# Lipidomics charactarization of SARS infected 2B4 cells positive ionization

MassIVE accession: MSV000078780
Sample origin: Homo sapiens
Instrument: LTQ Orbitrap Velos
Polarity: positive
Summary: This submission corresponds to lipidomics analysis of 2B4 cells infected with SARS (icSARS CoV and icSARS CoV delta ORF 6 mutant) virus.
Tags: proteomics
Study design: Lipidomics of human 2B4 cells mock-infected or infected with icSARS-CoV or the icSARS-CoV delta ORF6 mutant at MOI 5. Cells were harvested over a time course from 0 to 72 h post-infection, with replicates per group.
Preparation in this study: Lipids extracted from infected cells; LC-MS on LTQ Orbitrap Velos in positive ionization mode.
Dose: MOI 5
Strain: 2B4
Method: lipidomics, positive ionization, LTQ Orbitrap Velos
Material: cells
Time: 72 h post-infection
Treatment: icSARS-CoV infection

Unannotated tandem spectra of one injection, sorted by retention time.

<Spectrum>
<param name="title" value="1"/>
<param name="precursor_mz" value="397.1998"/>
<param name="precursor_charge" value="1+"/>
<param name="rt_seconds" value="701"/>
<MZ>119.0438 132.9958 247.0886 379.2046 263.0970 277.1033 229.0490 323.1216 351.1873 361.2034 111.0160 327.2209 341.1539 199.0773</MZ>
<I>1.00 0.22 0.18 0.18 0.16 0.06 0.05 0.04 0.03 0.03 0.02 0.02 0.02 0.02</I>
</Spectrum>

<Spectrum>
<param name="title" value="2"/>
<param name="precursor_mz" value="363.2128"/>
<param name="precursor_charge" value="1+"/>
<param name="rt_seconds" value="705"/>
<MZ>333.1894 307.0816 293.1153 345.1838 317.1919 263.0869 249.0977 335.1735 259.1086 195.0770 327.1254 331.1256 251.0620 221.1100</MZ>
<I>1.00 0.83 0.59 0.31 0.25 0.21 0.20 0.14 0.09 0.08 0.05 0.04 0.04 0.04</I>
</Spectrum>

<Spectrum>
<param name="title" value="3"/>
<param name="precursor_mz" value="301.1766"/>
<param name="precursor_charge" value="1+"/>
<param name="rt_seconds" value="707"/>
<MZ>283.1620 255.1349 273.2124 245.0327 241.1077 265.1385 282.2075 284.2989 231.1561 257.0760 203.1858 259.1354 227.2349 240.1345</MZ>
<I>1.00 0.35 0.19 0.13 0.09 0.08 0.05 0.05 0.05 0.05 0.05 0.05 0.05 0.04</I>
</Spectrum>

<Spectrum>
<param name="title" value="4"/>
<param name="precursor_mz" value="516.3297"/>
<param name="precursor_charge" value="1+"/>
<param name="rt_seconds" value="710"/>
<MZ>499.3444 373.2021 498.3159 460.2666 443.2627 481.2737 507.4554 119.0371 470.2733 279.1169 414.2200 516.3264 280.1281 440.2736</MZ>
<I>1.00 0.22 0.19 0.13 0.10 0.10 0.09 0.07 0.06 0.06 0.06 0.05 0.05 0.05</I>
</Spectrum>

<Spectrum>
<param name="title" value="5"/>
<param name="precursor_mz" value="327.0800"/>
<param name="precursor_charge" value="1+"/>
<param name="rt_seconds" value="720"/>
<MZ>309.1478 281.0888 291.1512 253.1332 271.0612 257.0666 283.0910 250.9827 221.0839 308.1642 299.1338 223.0127 270.0800 285.1051</MZ>
<I>1.00 0.88 0.48 0.43 0.42 0.24 0.16 0.15 0.15 0.14 0.10 0.09 0.09 0.06</I>
</Spectrum>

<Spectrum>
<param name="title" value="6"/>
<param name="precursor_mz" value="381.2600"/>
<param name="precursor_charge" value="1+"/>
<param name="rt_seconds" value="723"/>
<MZ>363.2148 185.0488 280.1190 279.1166 335.1660 364.1572 345.2134 325.1516 349.2407 281.1994 307.2161 362.2280 321.1753 353.2679</MZ>
<I>1.00 0.80 0.48 0.24 0.21 0.19 0.17 0.16 0.15 0.14 0.13 0.12 0.10 0.08</I>
</Spectrum>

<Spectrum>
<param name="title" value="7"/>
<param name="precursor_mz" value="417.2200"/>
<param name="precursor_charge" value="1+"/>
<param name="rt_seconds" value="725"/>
<MZ>119.0412 120.0237 399.2144 297.0833 121.0377 296.0826 279.0753 400.1761 126.9772 133.0114 295.0873 288.2523 361.1323 278.0711</MZ>
<I>1.00 0.74 0.29 0.28 0.19 0.19 0.09 0.09 0.08 0.06 0.06 0.06 0.05 0.05</I>
</Spectrum>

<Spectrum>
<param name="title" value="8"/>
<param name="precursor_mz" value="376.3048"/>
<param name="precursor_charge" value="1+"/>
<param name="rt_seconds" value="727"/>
<MZ>358.1551 151.0181 359.1626 341.2111 335.1013 320.1382 330.1219 321.1334 348.1561 331.2385 332.1717 117.0273 215.1199 347.1991</MZ>
<I>1.00 0.85 0.80 0.73 0.35 0.24 0.24 0.22 0.19 0.14 0.14 0.12 0.11 0.11</I>
</Spectrum>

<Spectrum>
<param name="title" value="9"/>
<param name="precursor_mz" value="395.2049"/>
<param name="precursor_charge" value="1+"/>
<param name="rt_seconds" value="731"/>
<MZ>225.0507 377.1629 155.0273 321.1608 349.1781 261.0509 245.0657 363.2125 132.9731 335.1741 255.0619 359.2625 339.1449 199.1164</MZ>
<I>1.00 0.22 0.19 0.09 0.06 0.06 0.06 0.05 0.04 0.04 0.04 0.04 0.03 0.03</I>
</Spectrum>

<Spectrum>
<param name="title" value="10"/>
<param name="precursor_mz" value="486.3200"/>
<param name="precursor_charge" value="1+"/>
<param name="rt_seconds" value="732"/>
<MZ>469.1981 397.1777 468.2640 440.2249 412.1655 396.1718 451.2307 339.1926 395.0856 430.2423 399.1907 467.2989 227.1147 449.3054</MZ>
<I>1.00 0.54 0.39 0.16 0.14 0.10 0.10 0.08 0.07 0.07 0.06 0.06 0.06 0.05</I>
</Spectrum>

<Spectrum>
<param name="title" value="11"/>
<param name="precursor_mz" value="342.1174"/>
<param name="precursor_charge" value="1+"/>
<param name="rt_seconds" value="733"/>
<MZ>132.9980 324.1415 98.0185 115.9915 323.1874 97.0158 151.0317 265.0806 266.0694 235.0678 150.0196 236.0368 325.1479 248.0822</MZ>
<I>1.00 0.66 0.56 0.52 0.49 0.45 0.39 0.37 0.22 0.20 0.18 0.16 0.16 0.14</I>
</Spectrum>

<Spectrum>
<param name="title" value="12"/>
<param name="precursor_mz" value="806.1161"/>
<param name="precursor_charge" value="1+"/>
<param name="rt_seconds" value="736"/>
<MZ>789.0887 632.0941 184.0728 233.0258 568.1328 725.1273 185.0591 197.0707 708.1257 681.0705 504.1732 260.0830 244.0877 584.1283</MZ>
<I>1.00 0.58 0.52 0.43 0.37 0.24 0.18 0.10 0.10 0.10 0.06 0.05 0.05 0.05</I>
</Spectrum>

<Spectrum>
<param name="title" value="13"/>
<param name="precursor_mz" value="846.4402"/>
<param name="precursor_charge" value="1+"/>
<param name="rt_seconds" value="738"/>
<MZ>661.6348 811.4974 829.4460 828.4824 660.7103 564.4059 731.5928 827.5499 793.4073 531.3237 755.4476 522.5959 647.5424 521.5688</MZ>
<I>1.00 0.23 0.23 0.22 0.10 0.10 0.08 0.07 0.06 0.06 0.05 0.05 0.05 0.05</I>
</Spectrum>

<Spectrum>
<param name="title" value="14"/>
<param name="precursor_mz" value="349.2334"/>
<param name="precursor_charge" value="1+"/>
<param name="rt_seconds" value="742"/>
<MZ>279.1246 249.1341 331.2018 321.2057 319.2066 261.1176 221.1068</MZ>
<I>1.00 0.66 0.18 0.06 0.06 0.03 0.02</I>
</Spectrum>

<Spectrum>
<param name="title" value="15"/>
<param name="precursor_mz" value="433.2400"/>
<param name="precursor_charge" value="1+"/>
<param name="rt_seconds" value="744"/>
<MZ>119.0852 191.1063 192.1096 98.9842 266.1817 253.1324 165.0652 359.2181 135.0797 283.1431 265.1772 133.0660 177.0895 151.0701</MZ>
<I>1.00 0.73 0.56 0.19 0.14 0.11 0.11 0.08 0.07 0.06 0.05 0.04 0.04 0.04</I>
</Spectrum>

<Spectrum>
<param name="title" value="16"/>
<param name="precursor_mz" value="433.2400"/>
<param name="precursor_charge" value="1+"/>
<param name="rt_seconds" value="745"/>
<MZ>416.2215 398.2177 415.1942 119.0832 387.2112 283.1268 397.1811 359.2033 321.0228 377.2051 322.9117 266.1283 265.1365 191.0531</MZ>
<I>1.00 0.57 0.34 0.10 0.08 0.07 0.07 0.07 0.06 0.06 0.05 0.04 0.04 0.04</I>
</Spectrum>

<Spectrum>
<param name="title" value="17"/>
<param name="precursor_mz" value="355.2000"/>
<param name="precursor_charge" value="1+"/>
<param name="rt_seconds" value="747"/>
<MZ>319.2235 249.1456 221.1506 355.2001 215.0439 285.1225 285.0093 291.2289 179.0673 267.1561 233.0547 167.0674 337.2154</MZ>
<I>1.00 0.47 0.43 0.19 0.08 0.07 0.05 0.04 0.04 0.03 0.01 0.01 0.01</I>
</Spectrum>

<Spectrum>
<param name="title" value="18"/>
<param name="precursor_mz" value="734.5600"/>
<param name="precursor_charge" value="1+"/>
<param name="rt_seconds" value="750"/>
<MZ>184.0183 319.1989 320.1915 184.9664 717.4049 716.3370 221.1103 249.0782 186.0076 699.4114 222.1564 549.4868 250.1365 496.3718</MZ>
<I>1.00 0.26 0.22 0.12 0.07 0.07 0.06 0.05 0.04 0.03 0.03 0.02 0.02 0.02</I>
</Spectrum>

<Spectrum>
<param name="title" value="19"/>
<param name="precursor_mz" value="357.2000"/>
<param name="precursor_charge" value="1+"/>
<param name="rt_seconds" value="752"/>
<MZ>319.2231 249.1452 221.1503 357.1970 217.0407 287.1189 320.2263 321.2290 291.2287 179.0672 250.1482 222.1543 267.1559 235.0513</MZ>
<I>1.00 0.47 0.45 0.19 0.08 0.08 0.07 0.06 0.04 0.03 0.03 0.03 0.02 0.01</I>
</Spectrum>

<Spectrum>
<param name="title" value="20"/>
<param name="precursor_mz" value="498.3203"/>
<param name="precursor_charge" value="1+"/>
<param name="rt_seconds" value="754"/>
<MZ>480.2381 421.1529 481.2710 422.1683 357.2110 442.2339 452.2100 463.1991 441.2415 462.2688 102.0760 313.2398 435.2109 489.2485</MZ>
<I>1.00 0.80 0.48 0.42 0.25 0.19 0.16 0.16 0.16 0.15 0.14 0.12 0.08 0.08</I>
</Spectrum>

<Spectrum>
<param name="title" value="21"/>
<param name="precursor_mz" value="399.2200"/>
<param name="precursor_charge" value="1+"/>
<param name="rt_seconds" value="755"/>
<MZ>119.0852 221.1503 249.1451 381.2150 363.2129 120.0886 179.0672 311.1374 399.2201 147.0798 269.1268 369.2155 133.0642 345.2394</MZ>
<I>1.00 0.98 0.55 0.34 0.14 0.13 0.11 0.10 0.08 0.06 0.06 0.06 0.05 0.05</I>
</Spectrum>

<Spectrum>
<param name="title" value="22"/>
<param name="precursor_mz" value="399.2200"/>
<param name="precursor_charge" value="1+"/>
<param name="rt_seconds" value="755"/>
<MZ>381.1877 119.0496 363.1885 249.1041 237.1402 253.1292 299.1124 279.0836 175.0111 329.0629 369.1678 215.0563 120.0414 315.1590</MZ>
<I>1.00 0.73 0.49 0.35 0.32 0.29 0.26 0.18 0.15 0.14 0.14 0.12 0.11 0.09</I>
</Spectrum>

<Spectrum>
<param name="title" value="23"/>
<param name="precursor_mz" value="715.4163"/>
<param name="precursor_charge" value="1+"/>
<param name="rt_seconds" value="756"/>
<MZ>221.1503 249.1455 319.2235 184.0730 173.0958 135.0803 179.0661 248.0179 191.9260 256.9095 250.7837 423.1560 324.0039 565.0460</MZ>
<I>1.00 0.79 0.36 0.12 0.06 0.05 0.04 0.04 0.04 0.04 0.03 0.03 0.03 0.03</I>
</Spectrum>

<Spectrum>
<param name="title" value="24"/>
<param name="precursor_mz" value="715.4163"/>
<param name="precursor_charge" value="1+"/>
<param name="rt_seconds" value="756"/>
<MZ>319.1674 698.3287 221.0688 249.0646 697.3051 680.3460 685.3140 574.6005 656.4688 320.0888 617.4969 679.4564</MZ>
<I>1.00 0.17 0.15 0.10 0.06 0.05 0.02 0.02 0.02 0.01 0.01 0.01</I>
</Spectrum>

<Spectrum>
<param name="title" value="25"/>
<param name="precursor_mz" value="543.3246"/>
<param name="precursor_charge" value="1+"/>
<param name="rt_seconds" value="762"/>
<MZ>233.1503 465.2935 495.3040 263.1610 133.0644 221.1506 303.2285 251.1611 525.3122 235.1660 119.0852 173.0960 135.0804 243.1006</MZ>
<I>1.00 0.19 0.17 0.16 0.09 0.05 0.03 0.03 0.03 0.02 0.02 0.02 0.02 0.02</I>
</Spectrum>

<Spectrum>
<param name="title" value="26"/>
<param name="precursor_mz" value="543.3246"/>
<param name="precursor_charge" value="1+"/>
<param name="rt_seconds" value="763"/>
<MZ>525.2870 513.3031 495.2858 534.8650 526.3517 483.2231 497.3511 487.1347 243.1118 507.2769 508.3693 295.0957 227.1006 132.9923</MZ>
<I>1.00 0.86 0.46 0.16 0.10 0.04 0.03 0.02 0.02 0.02 0.02 0.02 0.02 0.02</I>
</Spectrum>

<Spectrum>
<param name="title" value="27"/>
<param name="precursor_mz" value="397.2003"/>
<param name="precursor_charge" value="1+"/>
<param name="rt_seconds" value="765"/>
<MZ>119.0180 379.1523 247.0529 263.0586 351.1949 132.9821 187.0378 159.0589 341.1374 337.1796 277.0687 361.2102 350.2066 229.1515</MZ>
<I>1.00 0.26 0.22 0.12 0.10 0.09 0.08 0.07 0.06 0.05 0.05 0.05 0.04 0.03</I>
</Spectrum>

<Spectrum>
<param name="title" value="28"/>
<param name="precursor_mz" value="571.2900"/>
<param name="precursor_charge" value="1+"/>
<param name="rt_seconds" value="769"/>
<MZ>135.0801 136.0835 286.1510 326.1827 327.1859 285.1475 287.1544 173.0958 133.0642 137.0867 174.0995 325.1797 107.0491 134.0685</MZ>
<I>1.00 0.55 0.14 0.13 0.11 0.09 0.09 0.08 0.08 0.07 0.07 0.07 0.05 0.05</I>
</Spectrum>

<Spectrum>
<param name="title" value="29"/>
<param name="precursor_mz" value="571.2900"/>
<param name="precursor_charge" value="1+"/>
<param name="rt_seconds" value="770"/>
<MZ>326.1527 327.1551 286.1130 285.1150 287.1081 135.0138 325.1501 328.1542 329.1606 136.0180 266.0770 265.0890 459.2223 267.0909</MZ>
<I>1.00 0.99 0.91 0.66 0.57 0.57 0.47 0.44 0.33 0.31 0.24 0.18 0.15 0.14</I>
</Spectrum>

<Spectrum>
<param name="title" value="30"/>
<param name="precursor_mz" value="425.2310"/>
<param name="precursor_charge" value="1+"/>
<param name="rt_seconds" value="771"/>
<MZ>119.0525 215.0416 291.1262 275.1137 408.3178 133.0174 161.0610 187.0502 141.0237 233.0610 407.2353 151.0281 390.3160 171.0347</MZ>
<I>1.00 0.22 0.22 0.21 0.14 0.13 0.11 0.08 0.07 0.06 0.06 0.05 0.05 0.04</I>
</Spectrum>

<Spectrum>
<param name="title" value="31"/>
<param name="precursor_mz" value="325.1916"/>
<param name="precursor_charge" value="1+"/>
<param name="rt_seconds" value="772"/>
<MZ>269.0875 135.0278 307.1600 173.0488 283.1619 281.1310 279.1469 297.1272 306.1748 293.1267 191.0269 289.2229 106.9959 213.0181</MZ>
<I>1.00 0.38 0.14 0.05 0.02 0.02 0.01 0.01 0.01 0.01 0.01 0.01 0.01 0.01</I>
</Spectrum>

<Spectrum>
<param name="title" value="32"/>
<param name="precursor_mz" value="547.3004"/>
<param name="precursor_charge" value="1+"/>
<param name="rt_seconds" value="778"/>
<MZ>529.2554 530.2454 517.1928 233.0761 538.4558 273.1443 427.1638 511.2478 501.2241 512.3054 393.2036 491.2936 411.0998 251.0875</MZ>
<I>1.00 0.69 0.54 0.52 0.33 0.27 0.26 0.20 0.19 0.19 0.18 0.16 0.16 0.15</I>
</Spectrum>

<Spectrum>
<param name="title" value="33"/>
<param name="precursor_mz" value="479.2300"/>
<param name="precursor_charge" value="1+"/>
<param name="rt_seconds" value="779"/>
<MZ>461.1394 462.1868 228.0453 423.1825 227.0456 405.1747 470.5452 409.2307 443.3522 419.2100 433.3897 441.3162 444.2650 212.9681</MZ>
<I>1.00 0.69 0.19 0.18 0.17 0.16 0.15 0.11 0.11 0.08 0.08 0.06 0.05 0.05</I>
</Spectrum>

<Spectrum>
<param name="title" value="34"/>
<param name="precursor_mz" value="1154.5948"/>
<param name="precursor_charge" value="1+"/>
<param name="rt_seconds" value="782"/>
<MZ>578.1976 577.1492 1154.6064 385.1430 1137.3849 1136.3311 931.1307 386.0741 579.1700 1050.4927 1110.5271 822.3751 911.6301 340.8680</MZ>
<I>1.00 0.91 0.41 0.35 0.23 0.21 0.17 0.16 0.15 0.14 0.13 0.12 0.11 0.11</I>
</Spectrum>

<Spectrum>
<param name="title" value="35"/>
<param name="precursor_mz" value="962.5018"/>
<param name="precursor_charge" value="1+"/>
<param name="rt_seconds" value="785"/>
<MZ>777.4241 493.2538 945.3937 209.0441 737.4158 494.1885 778.7966 927.0418 946.1284 609.4099 325.2254</MZ>
<I>1.00 0.69 0.29 0.05 0.03 0.02 0.02 0.02 0.01 0.01 0.01</I>
</Spectrum>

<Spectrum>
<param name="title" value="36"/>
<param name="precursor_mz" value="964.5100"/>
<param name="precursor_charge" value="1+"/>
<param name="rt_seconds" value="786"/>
<MZ>779.4261 494.3096 947.5055 495.3231 493.2562 778.5350 946.4928 929.5854 777.3534 948.7567 739.4255 208.9564 934.5735 901.5327</MZ>
<I>1.00 0.62 0.51 0.43 0.39 0.31 0.22 0.13 0.09 0.06 0.03 0.03 0.03 0.03</I>
</Spectrum>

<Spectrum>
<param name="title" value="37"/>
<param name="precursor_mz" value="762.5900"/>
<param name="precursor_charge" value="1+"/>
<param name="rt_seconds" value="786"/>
<MZ>184.0729 185.0766 186.0773 124.9995 104.1068</MZ>
<I>1.00 0.23 0.10 0.05 0.01</I>
</Spectrum>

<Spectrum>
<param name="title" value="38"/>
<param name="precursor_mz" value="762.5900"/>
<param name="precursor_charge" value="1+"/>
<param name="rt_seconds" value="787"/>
<MZ>184.0078 577.5167 184.9769 745.4317 185.9835 621.5090 744.3637 719.4294 378.3434 727.4687 702.5774 563.5402 605.5684 385.3088</MZ>
<I>1.00 0.52 0.28 0.15 0.11 0.05 0.05 0.03 0.02 0.02 0.01 0.01 0.01 0.01</I>
</Spectrum>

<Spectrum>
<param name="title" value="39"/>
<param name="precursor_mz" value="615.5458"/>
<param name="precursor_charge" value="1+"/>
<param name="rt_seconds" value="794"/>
<MZ>615.5471 330.2804 286.2734 479.2390 256.2630 329.2841 433.3441 304.2843 356.2954 312.2692 158.9632 294.2592 296.2759</MZ>
<I>1.00 0.13 0.03 0.03 0.03 0.03 0.02 0.01 0.01 0.01 0.01 0.01 0.01</I>
</Spectrum>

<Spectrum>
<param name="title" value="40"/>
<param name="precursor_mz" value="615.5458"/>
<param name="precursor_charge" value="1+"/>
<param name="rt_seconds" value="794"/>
<MZ>479.2633 598.3192 312.2492 433.3536 286.2602 597.2479 304.2768 555.3815 585.1504 330.2637 606.5707 356.2781 256.2574 480.2674</MZ>
<I>1.00 0.56 0.54 0.28 0.21 0.20 0.18 0.16 0.15 0.14 0.12 0.12 0.11 0.09</I>
</Spectrum>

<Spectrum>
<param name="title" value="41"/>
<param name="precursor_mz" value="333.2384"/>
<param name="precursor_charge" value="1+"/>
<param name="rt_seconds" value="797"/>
<MZ>315.1853 233.1307 263.1222 303.1891 314.2430 277.0972 305.1815 287.1743 291.1344 297.1719 316.1353 251.1380 249.1311 289.1750</MZ>
<I>1.00 0.95 0.51 0.23 0.15 0.13 0.13 0.11 0.08 0.07 0.07 0.06 0.05 0.05</I>
</Spectrum>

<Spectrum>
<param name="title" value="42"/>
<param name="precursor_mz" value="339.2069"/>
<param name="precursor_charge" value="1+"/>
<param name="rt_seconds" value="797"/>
<MZ>283.1265 321.2086 295.1694 239.0944 277.1553 303.2249 279.1382 265.1999 253.0832 320.2212 269.1040 339.2111 322.2340 293.1697</MZ>
<I>1.00 0.40 0.39 0.23 0.17 0.12 0.10 0.09 0.06 0.05 0.05 0.05 0.04 0.04</I>
</Spectrum>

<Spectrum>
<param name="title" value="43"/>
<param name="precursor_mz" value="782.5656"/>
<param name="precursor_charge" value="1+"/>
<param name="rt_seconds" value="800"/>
<MZ>723.5029 184.0137 599.5350 724.5201 765.4438 577.6119 764.3839</MZ>
<I>1.00 0.24 0.19 0.04 0.02 0.01 0.01</I>
</Spectrum>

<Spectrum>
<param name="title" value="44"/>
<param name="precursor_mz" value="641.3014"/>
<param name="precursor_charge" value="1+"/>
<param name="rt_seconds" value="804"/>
<MZ>624.2971 267.2154 623.4916 339.9716 611.2170 570.0094 585.2676 606.3600 595.3378 622.4580 581.3610 605.4429 533.1534 249.2106</MZ>
<I>1.00 0.63 0.47 0.19 0.17 0.07 0.06 0.05 0.05 0.05 0.04 0.04 0.04 0.03</I>
</Spectrum>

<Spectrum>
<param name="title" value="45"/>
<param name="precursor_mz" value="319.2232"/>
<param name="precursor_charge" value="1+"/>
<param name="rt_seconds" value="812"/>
<MZ>249.1021 221.1200 301.1685 291.1933 263.0981 273.2081 249.9928 237.1416 283.1650 151.1325 135.9782 245.0844</MZ>
<I>1.00 0.19 0.17 0.10 0.06 0.05 0.02 0.02 0.01 0.01 0.01 0.01</I>
</Spectrum>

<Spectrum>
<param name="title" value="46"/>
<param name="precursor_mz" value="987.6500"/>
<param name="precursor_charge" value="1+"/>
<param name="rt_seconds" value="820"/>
<MZ>927.6666 970.6711 926.8810 969.8419 291.2343 925.6943 971.7510 882.6838 883.6655</MZ>
<I>1.00 0.86 0.12 0.04 0.02 0.02 0.02 0.01 0.01</I>
</Spectrum>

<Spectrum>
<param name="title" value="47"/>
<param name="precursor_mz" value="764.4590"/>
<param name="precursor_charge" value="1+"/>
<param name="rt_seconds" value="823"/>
<MZ>729.3650 271.0404 747.4888 156.9654 623.5011 704.4807 385.0025 184.0084 499.1003 687.4001 229.0450 746.4360 579.5843 730.0295</MZ>
<I>1.00 0.51 0.43 0.23 0.21 0.17 0.13 0.09 0.07 0.05 0.04 0.04 0.04 0.03</I>
</Spectrum>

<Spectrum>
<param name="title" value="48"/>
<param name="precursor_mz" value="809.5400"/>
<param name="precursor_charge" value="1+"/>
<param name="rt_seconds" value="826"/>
<MZ>184.0728 133.0854 291.2309 247.2047 177.1115 146.9812 185.0766 131.0698 121.0644 165.0904 147.0800 273.2206 625.5129 175.0960</MZ>
<I>1.00 0.54 0.36 0.18 0.10 0.09 0.09 0.08 0.07 0.07 0.05 0.04 0.04 0.04</I>
</Spectrum>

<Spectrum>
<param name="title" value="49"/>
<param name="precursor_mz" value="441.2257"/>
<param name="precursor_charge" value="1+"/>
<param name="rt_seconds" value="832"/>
<MZ>119.0342 321.1057 243.0491 423.2789 367.1744 397.1779 145.0312 424.2779 132.9995 381.1906 171.0611 405.2429 315.1595 385.1443</MZ>
<I>1.00 0.50 0.18 0.15 0.11 0.09 0.08 0.07 0.06 0.05 0.04 0.03 0.03 0.03</I>
</Spectrum>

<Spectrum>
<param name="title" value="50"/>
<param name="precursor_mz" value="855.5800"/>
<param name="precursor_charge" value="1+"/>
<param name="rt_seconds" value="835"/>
<MZ>837.6050 795.5685 838.5555 794.6091 793.5750 839.3414 291.1865 335.2393 796.4236 353.2120 397.1970 309.1441 711.4499 441.2122</MZ>
<I>1.00 0.93 0.92 0.34 0.04 0.04 0.03 0.02 0.02 0.02 0.01 0.01 0.01 0.01</I>
</Spectrum>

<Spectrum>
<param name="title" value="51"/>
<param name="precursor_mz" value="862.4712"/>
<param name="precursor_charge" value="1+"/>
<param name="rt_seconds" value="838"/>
<MZ>184.0729 207.9967 661.4348 155.1964 357.9835 553.7816 357.8793 480.0843 297.7744 137.8354 230.8780 382.4543</MZ>
<I>1.00 0.31 0.23 0.22 0.22 0.21 0.21 0.20 0.19 0.18 0.18 0.18</I>
</Spectrum>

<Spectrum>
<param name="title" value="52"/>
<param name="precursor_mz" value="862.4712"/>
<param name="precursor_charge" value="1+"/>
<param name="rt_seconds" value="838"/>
<MZ>827.4559 844.4915 845.4970 677.6342 826.7493 775.6526 726.5740 828.4669 771.4488 809.3992 603.3234 816.5054 788.6619 184.1410</MZ>
<I>1.00 0.09 0.08 0.07 0.04 0.04 0.02 0.01 0.01 0.01 0.01 0.01 0.01 0.01</I>
</Spectrum>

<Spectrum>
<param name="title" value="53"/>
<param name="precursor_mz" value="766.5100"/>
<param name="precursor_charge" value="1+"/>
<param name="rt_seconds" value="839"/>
<MZ>184.0729 133.0856 291.2311 247.2050 165.0906 177.1116 292.2345 121.0646 147.0800 131.0700 625.5178 339.2888 248.2087 103.0388</MZ>
<I>1.00 0.94 0.58 0.43 0.17 0.16 0.16 0.15 0.13 0.11 0.10 0.09 0.08 0.07</I>
</Spectrum>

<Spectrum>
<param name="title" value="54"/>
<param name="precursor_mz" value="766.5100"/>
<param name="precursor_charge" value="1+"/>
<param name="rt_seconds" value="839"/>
<MZ>749.5033 706.5107 625.5606 748.7918 705.5305 750.2303 707.5366 184.0094 291.1982 335.2363 661.5071 731.5011 623.4068</MZ>
<I>1.00 0.71 0.19 0.07 0.07 0.04 0.02 0.02 0.02 0.01 0.01 0.01 0.01</I>
</Spectrum>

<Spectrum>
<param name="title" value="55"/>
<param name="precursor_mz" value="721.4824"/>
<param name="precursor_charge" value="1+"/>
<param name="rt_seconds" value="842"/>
<MZ>184.0729 133.0855 291.2311 247.2048 185.0764 121.0643 165.0909 147.0800 124.9991 177.1106 131.0703 149.0946 429.9454 401.3659</MZ>
<I>1.00 0.26 0.18 0.17 0.15 0.08 0.06 0.06 0.03 0.03 0.02 0.02 0.01 0.01</I>
</Spectrum>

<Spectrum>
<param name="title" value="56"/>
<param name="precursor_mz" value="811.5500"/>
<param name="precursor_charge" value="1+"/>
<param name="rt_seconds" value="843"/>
<MZ>794.5278 751.5405 793.5834 750.5702 795.3297 184.0008 749.5695 291.1742 335.2241 309.1466 353.1801 668.4033 706.5043 292.1749</MZ>
<I>1.00 0.73 0.49 0.09 0.05 0.03 0.03 0.02 0.01 0.01 0.01 0.01 0.01 0.01</I>
</Spectrum>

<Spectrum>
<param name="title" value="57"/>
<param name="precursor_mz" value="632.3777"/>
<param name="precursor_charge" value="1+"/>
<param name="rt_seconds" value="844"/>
<MZ>541.2882 615.3912 559.2601 597.3592 259.1321 503.1833 393.1727 572.3886 219.0490 614.4819 485.2018 447.1548 409.1695 337.1132</MZ>
<I>1.00 0.65 0.57 0.44 0.35 0.18 0.12 0.11 0.10 0.09 0.08 0.07 0.06 0.04</I>
</Spectrum>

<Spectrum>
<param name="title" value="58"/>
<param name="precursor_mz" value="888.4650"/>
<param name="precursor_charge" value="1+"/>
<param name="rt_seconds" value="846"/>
<MZ>493.2498 777.4090 703.3538 737.3250 569.2655 419.2747 871.5350 870.9127 209.1515 778.3665 494.5452 628.5853</MZ>
<I>1.00 0.69 0.44 0.28 0.09 0.09 0.08 0.03 0.02 0.01 0.01 0.01</I>
</Spectrum>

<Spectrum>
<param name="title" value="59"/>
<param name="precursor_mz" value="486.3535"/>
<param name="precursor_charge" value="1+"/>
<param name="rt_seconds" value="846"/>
<MZ>386.2135 385.2108 121.0282 450.3251 393.1078 105.0334 304.2845 429.2942 468.2859 278.1030 205.9000 171.1596 325.6619 403.3280</MZ>
<I>1.00 0.46 0.26 0.13 0.12 0.10 0.09 0.07 0.07 0.06 0.06 0.06 0.05 0.05</I>
</Spectrum>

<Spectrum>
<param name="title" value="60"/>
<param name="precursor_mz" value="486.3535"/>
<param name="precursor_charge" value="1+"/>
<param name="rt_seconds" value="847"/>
<MZ>399.2493 385.2052 469.2800 468.2899 386.2577 450.3260 449.4309 467.3646 413.1959 304.3220 398.3244 200.1423 292.1411 456.2851</MZ>
<I>1.00 0.20 0.14 0.11 0.10 0.09 0.05 0.05 0.05 0.04 0.03 0.03 0.03 0.03</I>
</Spectrum>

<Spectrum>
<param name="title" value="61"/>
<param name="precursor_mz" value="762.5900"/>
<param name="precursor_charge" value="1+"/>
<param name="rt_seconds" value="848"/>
<MZ>184.0116 185.0001 577.5314 186.0043 745.5193 378.2793 744.4443 385.2571 621.6366 497.4587</MZ>
<I>1.00 0.27 0.14 0.09 0.09 0.05 0.03 0.02 0.02 0.01</I>
</Spectrum>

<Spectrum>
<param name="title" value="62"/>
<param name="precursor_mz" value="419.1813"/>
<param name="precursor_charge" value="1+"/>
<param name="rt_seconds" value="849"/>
<MZ>401.2483 383.1944 135.0098 363.1631 349.2457 345.2057 317.2122 402.2961 373.2862 375.3599 400.2894 348.2346 288.2563 267.2033</MZ>
<I>1.00 0.93 0.91 0.59 0.59 0.38 0.19 0.19 0.17 0.16 0.14 0.13 0.13 0.09</I>
</Spectrum>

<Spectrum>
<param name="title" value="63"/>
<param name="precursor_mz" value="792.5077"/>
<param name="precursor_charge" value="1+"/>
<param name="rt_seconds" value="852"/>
<MZ>749.5151 651.5531 607.5896 184.0085 705.4979 606.5974 774.4547 733.5367 605.5647 775.4697 750.3660</MZ>
<I>1.00 0.37 0.12 0.08 0.03 0.02 0.02 0.01 0.01 0.01 0.01</I>
</Spectrum>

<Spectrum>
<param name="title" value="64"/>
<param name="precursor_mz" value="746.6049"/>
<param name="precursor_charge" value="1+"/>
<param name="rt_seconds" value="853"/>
<MZ>183.9835 605.5290 703.4536 729.5093 184.9033 728.7575 604.5364 603.5986 623.4507 227.1783 704.5364 386.2490 606.4871</MZ>
<I>1.00 0.32 0.13 0.09 0.04 0.03 0.03 0.02 0.02 0.01 0.01 0.01 0.01</I>
</Spectrum>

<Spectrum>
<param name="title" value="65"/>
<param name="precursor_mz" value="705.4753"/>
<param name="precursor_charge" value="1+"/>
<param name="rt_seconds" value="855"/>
<MZ>184.0728 133.0855 247.2046 291.2309 121.0644 147.0800 165.0904 177.1117 149.0956 131.0700 185.0766 191.1061 193.1211 273.2200</MZ>
<I>1.00 0.50 0.30 0.29 0.11 0.10 0.07 0.06 0.06 0.05 0.04 0.03 0.03 0.03</I>
</Spectrum>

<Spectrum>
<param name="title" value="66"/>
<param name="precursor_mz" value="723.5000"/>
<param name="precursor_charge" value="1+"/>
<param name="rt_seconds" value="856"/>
<MZ>133.0855 247.2047 248.2086 292.2342 121.0645 291.2312 147.0799 134.0886 103.0387 165.0905 90.0629 184.0728 163.1113 149.0956</MZ>
<I>1.00 0.58 0.45 0.40 0.35 0.33 0.23 0.19 0.17 0.17 0.17 0.12 0.11 0.09</I>
</Spectrum>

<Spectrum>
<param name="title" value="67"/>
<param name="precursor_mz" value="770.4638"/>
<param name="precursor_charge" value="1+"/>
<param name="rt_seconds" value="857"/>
<MZ>770.4641 184.0730</MZ>
<I>1.00 0.16</I>
</Spectrum>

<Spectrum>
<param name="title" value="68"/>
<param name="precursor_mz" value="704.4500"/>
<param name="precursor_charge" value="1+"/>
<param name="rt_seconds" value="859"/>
<MZ>669.3610 661.4257 183.9963 687.3983 686.4189 289.1177 365.2353 611.3223 439.2802 366.2102 364.2215 563.5880 421.1819 184.9930</MZ>
<I>1.00 0.95 0.27 0.14 0.13 0.07 0.07 0.06 0.06 0.05 0.05 0.05 0.05 0.04</I>
</Spectrum>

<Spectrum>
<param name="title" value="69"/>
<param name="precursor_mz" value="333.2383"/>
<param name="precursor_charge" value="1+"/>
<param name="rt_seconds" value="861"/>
<MZ>263.1334 315.2003 303.1838 233.1066 314.2898 277.0880 287.1923 249.1134 297.1885 305.2396 270.2469 316.2226 275.2708 151.0956</MZ>
<I>1.00 0.60 0.17 0.13 0.12 0.10 0.07 0.06 0.06 0.06 0.05 0.04 0.03 0.03</I>
</Spectrum>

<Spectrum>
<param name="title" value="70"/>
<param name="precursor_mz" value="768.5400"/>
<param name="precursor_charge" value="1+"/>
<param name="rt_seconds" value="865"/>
<MZ>184.0728 133.0854 292.2343 291.2309 247.2054 248.2083 134.0883 293.2371 90.0629 121.0649 147.0794 177.1118 249.2122 165.0907</MZ>
<I>1.00 0.49 0.19 0.18 0.15 0.13 0.12 0.12 0.10 0.10 0.06 0.06 0.06 0.06</I>
</Spectrum>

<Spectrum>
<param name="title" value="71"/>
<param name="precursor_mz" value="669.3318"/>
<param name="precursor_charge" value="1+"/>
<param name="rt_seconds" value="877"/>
<MZ>652.3209 295.2536 651.4278 339.9942 613.2911 277.2395 259.1251 639.4486 623.3490 571.4181 650.4775 633.4647 609.4453 660.3684</MZ>
<I>1.00 0.86 0.29 0.26 0.08 0.07 0.06 0.06 0.05 0.05 0.04 0.03 0.03 0.03</I>
</Spectrum>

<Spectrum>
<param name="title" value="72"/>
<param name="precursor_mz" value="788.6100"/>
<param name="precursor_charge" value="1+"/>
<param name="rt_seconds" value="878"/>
<MZ>184.0055 603.5536 184.9952 753.4209 760.5073 745.4669 770.4226 647.6328 771.4249 186.0608 604.3442 524.4521 677.4490 729.5808</MZ>
<I>1.00 0.68 0.09 0.06 0.05 0.04 0.04 0.04 0.04 0.03 0.02 0.02 0.02 0.02</I>
</Spectrum>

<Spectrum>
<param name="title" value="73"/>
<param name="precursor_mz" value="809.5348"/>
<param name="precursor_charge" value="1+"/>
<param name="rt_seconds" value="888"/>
<MZ>184.0729 133.0855 291.2310 247.2051 177.1120 121.0645 131.0702 147.0799 165.0901 339.2049 185.0766 146.9815 273.2198 149.0954</MZ>
<I>1.00 0.76 0.49 0.31 0.16 0.14 0.12 0.11 0.10 0.09 0.09 0.08 0.07 0.05</I>
</Spectrum>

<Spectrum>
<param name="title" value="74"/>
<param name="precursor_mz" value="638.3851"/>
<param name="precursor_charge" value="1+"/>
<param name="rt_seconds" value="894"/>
<MZ>620.5027 621.4622 619.5204 184.0591 578.5010 577.5438 602.4456</MZ>
<I>1.00 0.35 0.05 0.04 0.04 0.04 0.03</I>
</Spectrum>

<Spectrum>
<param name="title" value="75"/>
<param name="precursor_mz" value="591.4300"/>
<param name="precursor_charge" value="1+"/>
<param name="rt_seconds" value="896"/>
<MZ>133.0854 292.2346 291.2309 248.2085 165.0905 247.2049 121.0646 134.0889 177.1115 147.0800 209.1168 166.0934 90.0630 210.1204</MZ>
<I>1.00 0.58 0.42 0.34 0.30 0.28 0.28 0.25 0.18 0.13 0.12 0.11 0.11 0.08</I>
</Spectrum>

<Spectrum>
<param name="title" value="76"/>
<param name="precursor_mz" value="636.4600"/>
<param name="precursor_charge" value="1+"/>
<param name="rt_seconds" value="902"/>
<MZ>133.0856 248.2084 247.2050 121.0646 292.2348 134.0889 90.0629 291.2315 293.2375 249.2116 165.0904 122.0680 147.0801 166.0940</MZ>
<I>1.00 0.52 0.50 0.43 0.38 0.33 0.31 0.30 0.27 0.25 0.23 0.21 0.20 0.13</I>
</Spectrum>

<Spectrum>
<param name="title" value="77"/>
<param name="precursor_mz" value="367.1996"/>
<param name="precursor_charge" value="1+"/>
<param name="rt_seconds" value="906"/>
<MZ>367.1997 297.1220 331.2232 261.1454 269.1270 315.1324 339.2049 303.2286 233.1501 279.1559 285.1214 175.0749</MZ>
<I>1.00 0.84 0.80 0.28 0.07 0.06 0.06 0.05 0.03 0.02 0.01 0.01</I>
</Spectrum>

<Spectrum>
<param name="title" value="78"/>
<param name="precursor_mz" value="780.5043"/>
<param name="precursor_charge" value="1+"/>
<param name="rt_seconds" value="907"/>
<MZ>103.0388 291.2310 247.2050 133.0855 147.0648 165.0905 121.0645 147.0800 305.2471 184.0729 261.2206 149.0957 163.1107 209.1167</MZ>
<I>1.00 0.21 0.19 0.13 0.08 0.06 0.06 0.05 0.05 0.04 0.04 0.03 0.03 0.02</I>
</Spectrum>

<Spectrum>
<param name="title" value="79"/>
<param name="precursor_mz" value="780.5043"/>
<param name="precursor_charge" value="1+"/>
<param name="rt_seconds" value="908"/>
<MZ>763.5135 720.5078 291.1961 235.0546 335.2119 279.0959 719.5452 762.4749 637.3704 764.2500 247.1485 323.0923 191.0228 639.5829</MZ>
<I>1.00 0.59 0.17 0.13 0.09 0.06 0.06 0.05 0.04 0.04 0.04 0.03 0.03 0.03</I>
</Spectrum>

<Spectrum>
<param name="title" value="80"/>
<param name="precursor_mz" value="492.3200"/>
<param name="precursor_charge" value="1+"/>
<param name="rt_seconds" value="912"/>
<MZ>475.2797 474.3396 436.2082 456.2920 475.9218 483.8166 421.2845 492.3225 419.2264 422.2786 455.3633 435.2608 457.3252 418.2661</MZ>
<I>1.00 0.15 0.12 0.06 0.06 0.06 0.05 0.05 0.03 0.03 0.03 0.03 0.03 0.02</I>
</Spectrum>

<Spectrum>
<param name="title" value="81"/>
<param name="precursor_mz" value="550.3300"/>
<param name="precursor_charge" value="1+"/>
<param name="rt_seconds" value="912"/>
<MZ>550.3376 533.3458 507.2344 265.1200 541.5237 532.3961 506.2425 409.2417 427.2708 514.4200 445.2284 463.2880 461.9947</MZ>
<I>1.00 0.21 0.12 0.05 0.05 0.04 0.02 0.01 0.01 0.01 0.01 0.01 0.01</I>
</Spectrum>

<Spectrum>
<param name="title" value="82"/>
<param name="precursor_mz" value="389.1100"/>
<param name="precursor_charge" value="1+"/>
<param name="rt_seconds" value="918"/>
<MZ>371.2094 353.1856 333.1437 351.2017 297.0891 361.2513 370.2990 352.2157 315.1474 343.1865 332.2791 342.2097 380.2601 372.2469</MZ>
<I>1.00 0.59 0.53 0.34 0.31 0.24 0.22 0.22 0.17 0.15 0.14 0.12 0.11 0.10</I>
</Spectrum>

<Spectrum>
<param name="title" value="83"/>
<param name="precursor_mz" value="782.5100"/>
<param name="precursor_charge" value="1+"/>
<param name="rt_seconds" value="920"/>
<MZ>764.5562 765.5356 723.5636 291.2134 235.0862 292.2133 336.2343 335.2458 279.0990 236.0905 638.3788 280.1399 247.1846 191.0458</MZ>
<I>1.00 0.69 0.39 0.35 0.34 0.33 0.19 0.16 0.16 0.16 0.12 0.10 0.08 0.08</I>
</Spectrum>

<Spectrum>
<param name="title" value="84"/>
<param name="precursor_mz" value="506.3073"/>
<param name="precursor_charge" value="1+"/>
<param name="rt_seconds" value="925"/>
<MZ>489.3320 488.4741 407.1801 265.1455 408.2527 325.0491 469.3148 487.3218 471.2762 470.3516 433.1956 450.2203 449.1743 365.3022</MZ>
<I>1.00 0.17 0.10 0.08 0.04 0.03 0.03 0.02 0.02 0.02 0.01 0.01 0.01 0.01</I>
</Spectrum>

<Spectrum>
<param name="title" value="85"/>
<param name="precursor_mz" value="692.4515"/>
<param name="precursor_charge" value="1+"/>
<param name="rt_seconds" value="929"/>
<MZ>675.4507 632.4663 291.1711 235.0611 549.2789 335.2184 279.1218 676.0820 631.4703 247.1497 674.5198 323.1031 191.0384 317.2043</MZ>
<I>1.00 0.29 0.14 0.10 0.08 0.08 0.05 0.05 0.03 0.03 0.03 0.03 0.02 0.02</I>
</Spectrum>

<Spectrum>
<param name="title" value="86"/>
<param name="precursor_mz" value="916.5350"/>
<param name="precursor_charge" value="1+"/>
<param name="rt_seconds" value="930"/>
<MZ>899.4999 282.9881 291.1387 335.1896 327.0388 247.1182 238.9660 773.3297 317.1748 299.1146 371.0571 459.1592 235.0262 415.0323</MZ>
<I>1.00 0.58 0.55 0.30 0.20 0.13 0.12 0.11 0.10 0.09 0.08 0.07 0.07 0.07</I>
</Spectrum>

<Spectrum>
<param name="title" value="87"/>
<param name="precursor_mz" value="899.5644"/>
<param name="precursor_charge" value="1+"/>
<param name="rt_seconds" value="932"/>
<MZ>748.5447 808.5826 572.4135 528.3731 660.4778 616.4287 484.3574 792.5742 764.5406 296.1478 765.5328 720.5461 440.2872 751.4684</MZ>
<I>1.00 0.62 0.47 0.46 0.45 0.35 0.26 0.24 0.23 0.22 0.20 0.20 0.20 0.19</I>
</Spectrum>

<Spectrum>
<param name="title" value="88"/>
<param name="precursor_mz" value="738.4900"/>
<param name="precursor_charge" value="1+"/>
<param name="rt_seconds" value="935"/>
<MZ>721.4853 291.1946 292.1927 235.0583 720.5237 336.2270 293.1927 236.0699 335.1851 595.3305 337.2272 279.0785 280.1234 237.0744</MZ>
<I>1.00 0.21 0.19 0.17 0.15 0.11 0.11 0.10 0.09 0.08 0.07 0.06 0.05 0.05</I>
</Spectrum>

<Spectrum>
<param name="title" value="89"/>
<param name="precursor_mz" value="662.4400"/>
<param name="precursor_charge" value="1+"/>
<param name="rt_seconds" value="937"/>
<MZ>617.4103 551.3043 291.1736 645.4155 491.2714 550.3420 335.1801 644.4479 618.3740 205.0227 573.3691 247.1348 529.4344 177.0366</MZ>
<I>1.00 0.43 0.22 0.20 0.19 0.14 0.13 0.08 0.07 0.05 0.04 0.04 0.04 0.04</I>
</Spectrum>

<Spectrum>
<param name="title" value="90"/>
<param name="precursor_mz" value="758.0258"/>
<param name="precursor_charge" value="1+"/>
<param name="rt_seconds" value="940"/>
<MZ>183.9985 339.9672 740.5567 739.4834 698.5323 603.5080 741.4990 713.5101 503.2282 617.6392 479.4861 659.5676 616.6550 711.3606</MZ>
<I>1.00 0.51 0.15 0.07 0.06 0.05 0.04 0.03 0.03 0.03 0.03 0.03 0.03 0.03</I>
</Spectrum>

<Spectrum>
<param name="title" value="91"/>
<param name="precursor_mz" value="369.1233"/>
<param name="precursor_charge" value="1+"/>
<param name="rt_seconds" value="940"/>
<MZ>299.0574 313.1207 351.1664 298.0755 331.1631 341.1582 327.0549 119.0248 167.0125 297.0872 350.2234 333.2314 332.1696 352.1767</MZ>
<I>1.00 0.72 0.47 0.34 0.18 0.16 0.16 0.15 0.13 0.12 0.10 0.08 0.07 0.05</I>
</Spectrum>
